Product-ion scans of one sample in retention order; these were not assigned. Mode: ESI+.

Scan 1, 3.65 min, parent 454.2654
picco 99.0403: 64
picco 121.0663: 100
picco 155.0724: 64
picco 203.0676: 85
picco 205.0811: 73
picco 207.1359: 67
picco 217.1036: 85
picco 275.0914: 65
picco 307.0966: 74
picco 352.1859: 89
picco 371.1129: 69
picco 379.2179: 91
picco 414.2676: 83
picco 418.2667: 68

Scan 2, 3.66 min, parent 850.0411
picco 177.0582: 43
picco 182.0499: 55
picco 206.0502: 51
picco 283.1016: 45
picco 325.0666: 46
picco 328.1274: 43
picco 331.1122: 44
picco 406.9887: 43
picco 417.1478: 45
picco 579.3203: 46
picco 636.3530: 47
picco 807.9941: 100
picco 809.0256: 71
picco 850.0449: 71

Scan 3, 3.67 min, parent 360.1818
picco 105.0338: 21
picco 111.0775: 28
picco 153.0885: 23
picco 163.0775: 100
picco 164.0436: 31
picco 167.1054: 21
picco 189.1069: 25
picco 196.9224: 22
picco 229.1014: 33
picco 241.0081: 32
picco 332.1149: 32
picco 339.0595: 23
picco 341.2410: 24
picco 345.3034: 23

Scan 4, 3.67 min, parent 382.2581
picco 107.0872: 73
picco 121.0992: 65
picco 138.0667: 63
picco 144.0826: 72
picco 215.1321: 62
picco 215.1602: 64
picco 236.1201: 66
picco 249.0737: 100
picco 252.2083: 56
picco 269.1626: 52
picco 290.2047: 52
picco 308.2230: 63
picco 321.1930: 79
picco 367.2705: 56

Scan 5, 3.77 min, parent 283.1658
picco 89.0593: 48
picco 107.0481: 100
picco 110.0679: 41
picco 147.0831: 25
picco 153.0885: 55
picco 177.1137: 39
picco 247.1698: 39
picco 265.2792: 36
picco 265.7295: 23
picco 266.0601: 30
picco 266.1347: 57
picco 267.0760: 39
picco 267.1475: 21
picco 273.1003: 34

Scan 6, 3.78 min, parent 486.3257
picco 87.0410: 23
picco 98.9849: 20
picco 103.0769: 35
picco 137.0617: 22
picco 181.0936: 26
picco 187.0865: 22
picco 187.1545: 21
picco 272.1549: 20
picco 291.0366: 26
picco 315.1965: 23
picco 397.1827: 24
picco 404.2500: 25
picco 484.2603: 20
picco 486.3267: 100

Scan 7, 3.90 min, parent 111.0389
picco 87.0049: 64
picco 88.0241: 100
picco 97.0287: 54
picco 98.8702: 29
picco 98.9651: 32
picco 99.1273: 32
picco 109.0379: 53

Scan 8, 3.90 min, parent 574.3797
picco 153.0565: 42
picco 175.9911: 38
picco 185.1232: 38
picco 221.1468: 40
picco 267.1020: 40
picco 295.1156: 42
picco 299.1468: 37
picco 346.1313: 37
picco 403.1198: 38
picco 421.2195: 42
picco 536.9796: 42
picco 541.4989: 51
picco 548.2505: 44
picco 574.3828: 100

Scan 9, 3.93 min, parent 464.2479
picco 133.1040: 68
picco 143.0820: 69
picco 143.1058: 72
picco 162.0585: 67
picco 227.1257: 72
picco 232.9719: 75
picco 239.0922: 100
picco 245.1424: 83
picco 249.0987: 87
picco 264.1213: 81
picco 354.0162: 69
picco 412.1017: 79
picco 429.2223: 76
picco 444.1504: 68

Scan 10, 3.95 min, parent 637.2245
picco 155.0674: 24
picco 167.0745: 23
picco 181.1256: 24
picco 191.0774: 26
picco 277.0797: 26
picco 355.1167: 40
picco 403.2394: 24
picco 423.1268: 26
picco 440.1379: 36
picco 449.1710: 33
picco 581.3228: 25
picco 635.1981: 27
picco 635.3694: 74
picco 637.2195: 100

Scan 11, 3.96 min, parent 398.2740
picco 103.0745: 23
picco 104.0844: 22
picco 131.0729: 25
picco 147.1051: 33
picco 185.1158: 18
picco 199.1323: 19
picco 220.0692: 18
picco 251.1612: 22
picco 305.1698: 20
picco 345.2627: 18
picco 364.1076: 18
picco 379.2102: 24
picco 382.2513: 19
picco 398.2787: 100

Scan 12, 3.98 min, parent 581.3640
picco 118.0861: 38
picco 122.9195: 43
picco 137.1013: 36
picco 176.1019: 44
picco 181.0481: 41
picco 206.0873: 44
picco 241.0605: 39
picco 265.1627: 38
picco 343.1273: 36
picco 553.8410: 36
picco 561.2715: 41
picco 561.3751: 39
picco 579.4063: 36
picco 581.3693: 100

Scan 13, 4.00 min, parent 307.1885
picco 95.0863: 68
picco 113.0641: 62
picco 119.0841: 77
picco 125.0934: 59
picco 163.0622: 85
picco 204.1257: 95
picco 209.1608: 79
picco 235.0796: 67
picco 238.0791: 100
picco 284.9174: 64
picco 289.9966: 92
picco 291.1080: 58
picco 298.6830: 70
picco 305.1559: 58

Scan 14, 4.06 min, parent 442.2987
picco 103.0742: 41
picco 137.0641: 19
picco 147.1026: 42
picco 153.0934: 25
picco 175.0404: 21
picco 177.0661: 28
picco 181.0535: 22
picco 193.1208: 21
picco 275.0585: 20
picco 283.1317: 18
picco 375.2527: 21
picco 409.2537: 19
picco 426.2856: 20
picco 442.2979: 100

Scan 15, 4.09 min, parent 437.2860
picco 113.0662: 60
picco 135.1322: 84
picco 143.1082: 35
picco 171.1331: 41
picco 210.0847: 40
picco 235.1496: 52
picco 269.0320: 39
picco 312.1582: 50
picco 367.2471: 37
picco 377.2192: 46
picco 435.1930: 40
picco 435.2368: 100
picco 435.2655: 58
picco 437.2827: 47

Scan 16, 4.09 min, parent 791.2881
picco 133.0880: 57
picco 167.0720: 100
picco 168.8393: 57
picco 175.1640: 64
picco 178.1284: 59
picco 181.0909: 61
picco 185.0447: 55
picco 219.0853: 51
picco 249.1772: 54
picco 282.1891: 67
picco 361.0000: 64
picco 367.1081: 54
picco 387.2188: 59
picco 552.8215: 57

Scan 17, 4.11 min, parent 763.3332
picco 137.0618: 28
picco 203.0706: 27
picco 293.0854: 30
picco 309.0927: 27
picco 327.1322: 27
picco 358.1353: 35
picco 359.1480: 30
picco 364.1039: 27
picco 385.0705: 28
picco 436.9824: 30
picco 481.1553: 30
picco 557.1255: 32
picco 653.3954: 44
picco 763.3344: 100

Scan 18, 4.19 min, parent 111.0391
picco 87.0058: 51
picco 88.0249: 100
picco 97.0276: 56
picco 99.0106: 100
picco 100.0300: 74

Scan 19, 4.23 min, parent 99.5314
picco 88.0268: 92
picco 90.4530: 63
picco 90.5230: 81
picco 97.0033: 93
picco 99.5316: 100

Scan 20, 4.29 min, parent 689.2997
picco 133.0272: 13
picco 167.0771: 16
picco 191.0665: 12
picco 202.1000: 15
picco 210.0846: 14
picco 235.1679: 15
picco 245.1425: 12
picco 301.0892: 13
picco 389.2321: 12
picco 433.2088: 12
picco 474.1256: 13
picco 482.1454: 12
picco 493.1462: 12
picco 689.2982: 100

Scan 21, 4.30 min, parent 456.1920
picco 112.0854: 57
picco 113.0599: 81
picco 114.0980: 60
picco 209.0745: 56
picco 222.0316: 71
picco 280.0793: 53
picco 283.1249: 70
picco 341.1674: 57
picco 349.2152: 63
picco 367.2246: 58
picco 401.2301: 54
picco 405.2379: 64
picco 424.2481: 60
picco 456.1882: 100

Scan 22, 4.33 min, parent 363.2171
picco 99.0779: 84
picco 114.0980: 81
picco 146.8541: 66
picco 203.1283: 72
picco 237.1444: 91
picco 242.9159: 85
picco 271.1765: 69
picco 273.1890: 74
picco 308.2159: 68
picco 311.2352: 68
picco 322.9839: 100
picco 327.2061: 77
picco 345.2171: 82
picco 347.2269: 95

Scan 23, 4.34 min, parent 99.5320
picco 88.0237: 74
picco 90.5248: 17
picco 99.5305: 100

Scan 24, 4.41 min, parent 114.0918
picco 76.1802: 18
picco 108.8222: 28
picco 114.0930: 100

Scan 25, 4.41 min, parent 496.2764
picco 156.0791: 53
picco 157.0908: 100
picco 171.0473: 53
picco 175.0930: 56
picco 201.1150: 89
picco 217.1069: 57
picco 217.1301: 52
picco 264.1544: 84
picco 385.1368: 54
picco 407.0891: 58
picco 434.2132: 66
picco 441.2981: 57
picco 493.3170: 62
picco 496.2778: 57

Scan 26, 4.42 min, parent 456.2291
picco 133.0995: 41
picco 169.1004: 42
picco 197.0787: 38
picco 211.0958: 39
picco 219.2178: 55
picco 238.1128: 41
picco 239.1294: 100
picco 240.1306: 56
picco 245.1427: 43
picco 249.8713: 57
picco 267.1180: 37
picco 269.1300: 38
picco 291.1080: 37
picco 456.2307: 89

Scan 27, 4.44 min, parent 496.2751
picco 123.8646: 33
picco 153.0934: 41
picco 155.0701: 100
picco 157.0879: 60
picco 173.0773: 58
picco 199.0950: 55
picco 201.1190: 63
picco 217.1066: 59
picco 233.1694: 32
picco 243.1516: 32
picco 251.1613: 44
picco 263.1441: 57
picco 417.2146: 36
picco 451.9943: 37

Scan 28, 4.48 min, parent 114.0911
picco 96.9758: 9
picco 114.0927: 100

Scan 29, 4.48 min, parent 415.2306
picco 107.0830: 28
picco 109.1077: 37
picco 127.1114: 30
picco 139.1151: 38
picco 167.1028: 33
picco 190.1142: 32
picco 194.9550: 27
picco 265.1290: 29
picco 293.2214: 30
picco 295.1205: 28
picco 333.1300: 33
picco 357.1352: 27
picco 379.2448: 46
picco 415.2316: 100

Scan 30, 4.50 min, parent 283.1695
picco 97.1031: 38
picco 107.0498: 100
picco 110.1012: 39
picco 115.0940: 38
picco 121.0992: 38
picco 125.0956: 43
picco 147.0840: 43
picco 175.1061: 36
picco 188.1513: 42
picco 189.1264: 41
picco 189.1615: 50
picco 238.8803: 46
picco 261.0965: 47
picco 283.1720: 81

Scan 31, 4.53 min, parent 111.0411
picco 88.0211: 100
picco 91.1197: 19
picco 96.0127: 69
picco 99.0106: 63
picco 100.0319: 74
picco 111.0397: 65

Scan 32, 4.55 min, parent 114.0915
picco 102.5286: 18
picco 114.0924: 100

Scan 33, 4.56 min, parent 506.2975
picco 85.0659: 50
picco 133.0168: 62
picco 135.0490: 48
picco 150.0951: 52
picco 169.1261: 53
picco 173.1387: 50
picco 227.1587: 53
picco 238.2293: 51
picco 245.1518: 48
picco 259.1524: 58
picco 283.1569: 53
picco 321.9236: 48
picco 383.7490: 51
picco 471.2618: 100

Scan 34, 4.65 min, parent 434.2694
picco 109.0670: 68
picco 139.0799: 68
picco 173.0577: 68
picco 181.0535: 76
picco 181.1204: 80
picco 196.1504: 68
picco 227.1738: 100
picco 283.1484: 68
picco 302.2113: 67
picco 351.2093: 77
picco 351.9585: 96
picco 414.1828: 67
picco 432.2495: 84
picco 434.2669: 75

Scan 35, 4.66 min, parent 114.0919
picco 96.0774: 11
picco 114.0919: 100

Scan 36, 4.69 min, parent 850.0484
picco 191.0665: 38
picco 256.0904: 42
picco 299.9278: 38
picco 308.1042: 48
picco 324.0350: 56
picco 346.9824: 38
picco 397.2383: 54
picco 440.9639: 38
picco 513.0765: 44
picco 746.5236: 42
picco 782.3013: 43
picco 807.9922: 100
picco 809.0083: 55
picco 847.3467: 38

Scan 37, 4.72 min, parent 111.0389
picco 87.0039: 100
picco 91.0248: 100
picco 100.0319: 83
picco 104.0195: 39
picco 105.1417: 39

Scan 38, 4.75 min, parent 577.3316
picco 119.0927: 89
picco 149.0970: 77
picco 171.0966: 78
picco 177.1321: 65
picco 187.1110: 76
picco 207.1473: 100
picco 217.1475: 65
picco 289.1405: 85
picco 298.1401: 65
picco 315.0094: 66
picco 367.2550: 72
picco 400.2749: 74
picco 464.2434: 67
picco 519.2879: 73

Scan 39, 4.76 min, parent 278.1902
picco 90.9774: 49
picco 105.0663: 30
picco 109.1022: 45
picco 155.0847: 100
picco 165.0635: 55
picco 178.0726: 45
picco 183.0275: 51
picco 189.0494: 28
picco 205.0924: 18
picco 217.1709: 37
picco 234.1264: 49
picco 237.0954: 44
picco 251.1170: 28
picco 266.1378: 25

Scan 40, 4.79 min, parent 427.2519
picco 140.0710: 58
picco 145.0984: 55
picco 147.0831: 50
picco 169.0848: 50
picco 173.1309: 65
picco 183.1324: 54
picco 196.1030: 49
picco 251.1675: 53
picco 288.9154: 53
picco 290.9282: 52
picco 357.1914: 49
picco 391.2451: 71
picco 393.2269: 100
picco 408.2247: 58

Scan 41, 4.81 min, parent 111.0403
picco 88.0218: 72
picco 96.0151: 88
picco 97.0248: 66
picco 99.0106: 47
picco 99.0264: 62
picco 100.0121: 62
picco 100.0359: 100
picco 100.1075: 20

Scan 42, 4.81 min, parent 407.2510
picco 107.0851: 46
picco 139.0521: 43
picco 173.1231: 47
picco 227.1198: 47
picco 239.0770: 40
picco 250.9124: 42
picco 254.0839: 60
picco 291.2708: 37
picco 296.9676: 55
picco 346.0426: 40
picco 348.4244: 40
picco 387.2737: 44
picco 405.2525: 85
picco 407.2492: 100

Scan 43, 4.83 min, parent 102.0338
picco 79.0488: 18
picco 84.9596: 45
picco 88.0236: 100
picco 97.0296: 58
picco 100.0339: 50

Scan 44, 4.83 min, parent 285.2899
picco 83.0212: 100
picco 91.9489: 59
picco 125.0311: 83
picco 129.0529: 33
picco 144.0825: 87
picco 193.1246: 93
picco 222.1916: 61
picco 238.9908: 67
picco 240.2275: 99
picco 241.2364: 64
picco 241.2642: 36
picco 242.1853: 41
picco 242.9052: 72
picco 267.1767: 61

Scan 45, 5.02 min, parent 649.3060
picco 139.0728: 49
picco 140.0639: 87
picco 173.0875: 48
picco 217.1056: 75
picco 235.1160: 52
picco 245.1299: 47
picco 263.2077: 44
picco 269.1852: 45
picco 271.0835: 44
picco 351.1755: 45
picco 491.9548: 45
picco 590.3528: 46
picco 633.2072: 45
picco 649.3142: 100

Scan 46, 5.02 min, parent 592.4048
picco 111.0795: 40
picco 175.0955: 42
picco 205.1265: 41
picco 211.1116: 35
picco 227.1278: 100
picco 279.1052: 50
picco 293.1396: 36
picco 346.1644: 46
picco 349.1964: 36
picco 349.2410: 48
picco 387.2382: 38
picco 401.2459: 34
picco 539.3558: 42
picco 575.3315: 40

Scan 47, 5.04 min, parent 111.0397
picco 87.0002: 89
picco 96.0112: 35
picco 99.0106: 100

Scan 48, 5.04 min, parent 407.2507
picco 119.1079: 29
picco 120.8936: 36
picco 121.0393: 36
picco 139.0471: 32
picco 161.0099: 30
picco 165.1274: 32
picco 183.1055: 32
picco 267.1572: 32
picco 287.2170: 35
picco 321.2285: 33
picco 325.0449: 40
picco 339.1655: 34
picco 369.1394: 30
picco 407.2539: 100

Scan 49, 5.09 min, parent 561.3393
picco 111.0419: 60
picco 176.0808: 62
picco 218.1506: 56
picco 227.1378: 47
picco 231.1248: 49
picco 247.1542: 73
picco 263.1660: 50
picco 352.1860: 54
picco 353.0483: 45
picco 444.1758: 53
picco 523.1626: 47
picco 558.3648: 53
picco 559.3300: 100
picco 561.3416: 68

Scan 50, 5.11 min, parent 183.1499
picco 84.9597: 44
picco 89.9413: 39
picco 113.9643: 43
picco 141.9609: 53
picco 156.1387: 83
picco 166.1149: 32
picco 183.1467: 100

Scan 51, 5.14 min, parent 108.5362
picco 87.0039: 50
picco 97.5114: 100
picco 98.5125: 60

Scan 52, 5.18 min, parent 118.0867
picco 100.0240: 14
picco 101.1285: 13
picco 118.0881: 100

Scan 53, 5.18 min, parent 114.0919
picco 102.0361: 15
picco 114.0907: 100

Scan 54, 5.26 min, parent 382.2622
picco 115.0748: 35
picco 151.1173: 60
picco 161.0453: 36
picco 193.1550: 39
picco 195.1716: 49
picco 223.1379: 52
picco 249.1772: 60
picco 252.0915: 46
picco 290.9248: 64
picco 335.2159: 29
picco 346.2349: 61
picco 361.1700: 55
picco 363.1902: 53
picco 382.2617: 100

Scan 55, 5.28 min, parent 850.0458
picco 122.0855: 68
picco 175.1057: 56
picco 311.1334: 57
picco 415.1379: 57
picco 424.9034: 51
picco 441.9829: 53
picco 511.2589: 53
picco 514.6807: 73
picco 781.4340: 57
picco 793.5001: 53
picco 795.1080: 63
picco 807.9879: 100
picco 809.0156: 76
picco 824.8546: 57

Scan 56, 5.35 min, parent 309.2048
picco 99.0779: 100
picco 137.1339: 52
picco 172.0575: 58
picco 209.1147: 68
picco 211.1348: 73
picco 225.1647: 79
picco 235.1557: 70
picco 263.2175: 51
picco 266.9590: 62
picco 273.1397: 53
picco 283.0948: 55
picco 290.1658: 57
picco 291.1825: 61
picco 309.2061: 62

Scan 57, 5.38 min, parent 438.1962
picco 121.1079: 30
picco 139.0494: 32
picco 153.0737: 28
picco 154.0912: 26
picco 261.0579: 23
picco 287.1160: 30
picco 297.2177: 27
picco 298.1403: 23
picco 318.6861: 39
picco 353.8144: 30
picco 401.2540: 30
picco 412.2310: 31
picco 415.2231: 23
picco 438.1964: 100

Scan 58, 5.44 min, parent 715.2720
picco 166.1560: 33
picco 177.0541: 100
picco 178.0608: 51
picco 231.1219: 33
picco 247.0605: 41
picco 289.2185: 34
picco 301.1514: 36
picco 317.0382: 40
picco 328.1693: 40
picco 382.1425: 43
picco 515.8362: 33
picco 525.2883: 31
picco 593.2404: 39
picco 602.1780: 33

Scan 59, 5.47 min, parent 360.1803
picco 95.0844: 44
picco 114.0641: 48
picco 125.0979: 59
picco 129.0553: 54
picco 137.0991: 55
picco 163.0722: 100
picco 173.1337: 54
picco 178.8988: 51
picco 189.1316: 66
picco 215.0846: 47
picco 294.2336: 45
picco 299.2090: 63
picco 316.9464: 44
picco 358.2860: 45

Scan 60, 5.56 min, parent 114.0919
picco 114.0915: 100
picco 114.4423: 3

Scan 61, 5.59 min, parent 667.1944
picco 113.0916: 21
picco 155.1095: 20
picco 177.1137: 22
picco 337.1094: 22
picco 337.1368: 31
picco 352.2233: 22
picco 353.0826: 100
picco 354.0917: 20
picco 365.1173: 24
picco 365.1515: 20
picco 421.2400: 23
picco 448.1522: 20
picco 529.3098: 20
picco 649.3060: 22

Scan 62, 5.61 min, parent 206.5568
picco 105.0347: 37
picco 105.0867: 36
picco 124.0771: 45
picco 142.8895: 5
picco 149.0958: 32
picco 195.0515: 100
picco 197.0207: 51
picco 200.9852: 41

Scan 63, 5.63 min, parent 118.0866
picco 105.6642: 19
picco 118.0869: 100

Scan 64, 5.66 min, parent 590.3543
picco 86.0331: 35
picco 120.9578: 66
picco 120.9745: 55
picco 133.0856: 39
picco 177.1084: 40
picco 243.1019: 36
picco 289.1435: 100
picco 290.1507: 68
picco 303.1658: 35
picco 307.1698: 46
picco 311.1580: 37
picco 333.1336: 48
picco 347.1565: 41
picco 362.1945: 35

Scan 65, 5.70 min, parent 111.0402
picco 87.0039: 47
picco 88.0192: 100
picco 91.0267: 78
picco 92.0691: 25
picco 100.0319: 96
picco 108.0190: 79

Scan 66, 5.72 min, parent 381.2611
picco 192.9395: 42
picco 203.1866: 42
picco 214.9210: 46
picco 215.1280: 32
picco 276.1771: 54
picco 312.1335: 42
picco 321.2141: 32
picco 330.9419: 30
picco 331.2168: 32
picco 335.1393: 34
picco 362.2549: 39
picco 363.3075: 40
picco 379.2603: 45
picco 381.2596: 100

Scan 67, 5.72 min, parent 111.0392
picco 74.9738: 37
picco 98.5133: 100
picco 99.5282: 59
picco 100.0359: 56
picco 108.5174: 54

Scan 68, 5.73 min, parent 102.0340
picco 79.0164: 32
picco 84.9615: 24
picco 88.0218: 97
picco 88.0416: 39
picco 97.0282: 100

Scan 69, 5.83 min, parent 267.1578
picco 121.0992: 51
picco 123.0452: 47
picco 146.9482: 46
picco 154.0912: 55
picco 207.0588: 57
picco 227.0989: 25
picco 230.9074: 31
picco 245.1084: 32
picco 248.1209: 42
picco 251.2086: 58
picco 267.1573: 100

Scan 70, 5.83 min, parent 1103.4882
picco 104.1068: 26
picco 155.0743: 38
picco 172.0315: 31
picco 174.1893: 33
picco 203.1273: 26
picco 217.1098: 28
picco 257.1127: 25
picco 489.2737: 22
picco 516.2743: 23
picco 581.3365: 29
picco 609.3164: 21
picco 878.2528: 21
picco 1084.3522: 26
picco 1103.4780: 100

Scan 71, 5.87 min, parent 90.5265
picco 79.0152: 54
picco 86.8927: 24
picco 88.0217: 100
picco 88.5254: 47

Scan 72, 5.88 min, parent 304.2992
picco 91.0586: 36
picco 99.0462: 25
picco 113.0658: 15
picco 140.0639: 7
picco 148.0369: 3
picco 212.2425: 74
picco 247.0917: 13
picco 276.1178: 15
picco 304.2958: 100

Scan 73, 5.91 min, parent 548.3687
picco 133.9678: 81
picco 173.1248: 87
picco 175.1115: 72
picco 245.1396: 76
picco 268.0452: 67
picco 325.2818: 67
picco 333.9035: 76
picco 385.2500: 100
picco 437.3399: 100
picco 493.9371: 75
picco 514.3971: 72
picco 515.2180: 74
picco 527.5005: 76
picco 545.3177: 89

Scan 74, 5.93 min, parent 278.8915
picco 82.9434: 57
picco 95.1018: 64
picco 105.0704: 40
picco 115.0364: 77
picco 117.0902: 79
picco 149.0279: 72
picco 187.0051: 97
picco 191.0830: 69
picco 203.0819: 51
picco 219.1766: 100
picco 233.1269: 91
picco 238.1067: 73
picco 259.1536: 85
picco 270.1550: 75

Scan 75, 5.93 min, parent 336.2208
picco 147.0855: 100
picco 215.1894: 53
picco 240.0524: 74
picco 254.2234: 68
picco 279.0457: 70
picco 281.1417: 76
picco 317.1479: 74
picco 318.1010: 19
picco 319.2756: 59

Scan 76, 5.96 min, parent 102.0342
picco 88.0240: 100
picco 97.0307: 100

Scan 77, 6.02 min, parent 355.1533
picco 142.9347: 34
picco 144.9907: 29
picco 148.0636: 43
picco 163.1156: 35
picco 191.1819: 26
picco 194.9273: 26
picco 216.9250: 27
picco 228.1336: 31
picco 263.2337: 51
picco 267.1281: 31
picco 312.7732: 34
picco 317.9130: 31
picco 331.3111: 27
picco 355.1541: 100

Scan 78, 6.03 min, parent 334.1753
picco 131.0934: 16
picco 149.0546: 40
picco 150.0610: 14
picco 159.1037: 15
picco 220.9311: 14
picco 231.1309: 15
picco 253.2171: 100
picco 254.2170: 23
picco 255.2259: 15
picco 256.0587: 11
picco 292.9628: 21
picco 298.2399: 13
picco 300.2172: 12
picco 319.0873: 13

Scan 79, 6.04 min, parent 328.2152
picco 125.0978: 26
picco 167.1054: 28
picco 169.1986: 71
picco 170.1991: 26
picco 231.1370: 28
picco 231.2316: 82
picco 232.2384: 36
picco 248.2542: 100
picco 248.2814: 57
picco 268.2633: 25
picco 285.1826: 29
picco 293.1637: 24
picco 311.1862: 26
picco 326.2038: 30

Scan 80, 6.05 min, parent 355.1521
picco 91.0704: 29
picco 107.0872: 32
picco 140.1463: 25
picco 147.0421: 25
picco 153.1279: 32
picco 160.9495: 36
picco 173.1309: 26
picco 243.1175: 40
picco 245.2329: 26
picco 313.2938: 26
picco 318.1860: 42
picco 331.3293: 31
picco 338.2766: 32
picco 355.1519: 100

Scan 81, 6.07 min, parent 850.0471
picco 208.9624: 37
picco 211.1665: 52
picco 245.9275: 34
picco 357.1389: 36
picco 361.2266: 38
picco 406.1830: 39
picco 431.9767: 39
picco 523.9586: 39
picco 589.8027: 42
picco 676.9942: 37
picco 698.3145: 34
picco 719.3627: 39
picco 775.4830: 36
picco 807.9944: 100

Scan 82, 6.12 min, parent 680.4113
picco 147.1193: 6
picco 177.1138: 7
picco 221.1588: 6
picco 266.1640: 6
picco 309.1661: 6
picco 337.1061: 21
picco 337.2281: 6
picco 338.2628: 12
picco 347.0604: 6
picco 363.1411: 6
picco 365.1358: 100
picco 365.2334: 6
picco 366.1423: 17
picco 586.4507: 6

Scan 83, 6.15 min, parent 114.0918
picco 114.0513: 19
picco 114.0916: 100

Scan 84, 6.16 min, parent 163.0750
picco 85.0440: 42
picco 105.0335: 100
picco 138.9861: 36
picco 144.0014: 36
picco 163.0771: 88

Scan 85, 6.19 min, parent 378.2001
picco 113.1297: 7
picco 135.1161: 7
picco 172.1410: 8
picco 217.9247: 10
picco 250.0913: 7
picco 288.0770: 7
picco 297.2393: 100
picco 298.2401: 26
picco 299.2776: 10
picco 341.2667: 7
picco 342.2332: 6
picco 345.1003: 7
picco 359.2648: 7
picco 378.2045: 8

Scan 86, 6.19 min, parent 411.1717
picco 130.0531: 24
picco 203.1301: 26
picco 225.1486: 25
picco 242.1483: 28
picco 261.1757: 34
picco 279.1776: 29
picco 287.1802: 52
picco 287.2206: 27
picco 329.2086: 47
picco 332.2237: 31
picco 349.2302: 36
picco 393.2384: 29
picco 394.1707: 29
picco 411.1739: 100

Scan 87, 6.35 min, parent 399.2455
picco 101.0965: 45
picco 143.0091: 38
picco 151.0994: 69
picco 167.0694: 29
picco 199.0745: 74
picco 241.8018: 32
picco 283.2627: 74
picco 299.1606: 59
picco 301.1685: 31
picco 319.2811: 100
picco 320.2886: 29
picco 341.2665: 28
picco 363.2811: 29
picco 399.2480: 72

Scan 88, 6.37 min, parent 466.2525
picco 99.1214: 5
picco 125.0667: 4
picco 127.0710: 5
picco 137.1339: 6
picco 159.0084: 4
picco 193.1302: 4
picco 217.7926: 6
picco 272.0042: 4
picco 339.1584: 4
picco 385.2944: 100
picco 386.2955: 50
picco 387.2228: 6
picco 387.3025: 9
picco 464.3080: 4

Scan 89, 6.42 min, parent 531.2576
picco 133.0857: 13
picco 142.9323: 11
picco 173.1310: 12
picco 177.1085: 10
picco 178.0807: 13
picco 195.1161: 12
picco 237.0007: 12
picco 407.2720: 17
picco 435.3425: 12
picco 481.2077: 14
picco 499.3550: 10
picco 529.3372: 18
picco 529.3564: 15
picco 531.2581: 100

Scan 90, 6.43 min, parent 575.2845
picco 153.0934: 8
picco 195.0301: 8
picco 228.0616: 7
picco 265.1013: 8
picco 277.1396: 8
picco 327.2099: 8
picco 377.2288: 8
picco 411.3085: 8
picco 456.3410: 15
picco 462.2585: 8
picco 517.2985: 7
picco 547.3342: 9
picco 573.2931: 8
picco 575.2833: 100

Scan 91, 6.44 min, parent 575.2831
picco 151.0367: 5
picco 210.1134: 6
picco 243.1252: 5
picco 309.1310: 5
picco 339.2534: 8
picco 363.2356: 5
picco 388.7929: 6
picco 392.2578: 6
picco 407.2769: 5
picco 455.3330: 10
picco 496.4167: 6
picco 498.3234: 6
picco 565.2487: 6
picco 575.2827: 100

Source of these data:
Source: Homo sapiens
Acquired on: maXis
This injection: clinical group: healthy; material: skin swab, Face; method: C18 positive ESI, maXis Q-TOF; treatment: personal products resumed; time: week 9
Dataset: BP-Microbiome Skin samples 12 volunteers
